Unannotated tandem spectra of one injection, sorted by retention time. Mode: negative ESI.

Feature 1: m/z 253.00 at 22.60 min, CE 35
- tall [>20%]: 206.99

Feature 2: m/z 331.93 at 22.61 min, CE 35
- tall [>20%]: 285.97
- medium [5-20%]: 303.69 296.04 256.64 239.87
- short [<5%]: 312.09 232.97

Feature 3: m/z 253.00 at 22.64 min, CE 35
- tall [>20%]: 207.03

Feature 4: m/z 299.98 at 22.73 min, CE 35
- tall [>20%]: 254.13 253.12
- medium [5-20%]: 279.38 255.84
- short [<5%]: 283.28 268.24

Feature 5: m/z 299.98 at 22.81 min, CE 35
- tall [>20%]: 254.12 253.19
- medium [5-20%]: 281.91 281.13 255.92
- short [<5%]: 262.04 231.76 217.79

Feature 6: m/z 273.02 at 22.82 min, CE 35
- tall [>20%]: 227.10
- short [<5%]: 257.21 254.97 228.83 180.88

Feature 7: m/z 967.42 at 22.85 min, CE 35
- tall [>20%]: 932.10 807.40
- medium [5-20%]: 920.94

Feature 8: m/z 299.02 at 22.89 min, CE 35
- tall [>20%]: 253.00

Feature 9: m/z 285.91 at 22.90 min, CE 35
- tall [>20%]: 239.95
- short [<5%]: 258.22 241.80 238.82

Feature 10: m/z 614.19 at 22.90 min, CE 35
- tall [>20%]: 598.55 595.94 592.04 577.58
- medium [5-20%]: 596.92 582.87 526.56

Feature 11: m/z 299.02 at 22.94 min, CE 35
- tall [>20%]: 253.00

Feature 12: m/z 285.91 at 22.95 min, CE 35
- tall [>20%]: 239.93
- medium [5-20%]: 267.94 241.88

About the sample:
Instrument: LTQ-FT (Thermo Fisher Scientific)
This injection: a blank or control run
Project: LC-MS analysis of parsley
Repository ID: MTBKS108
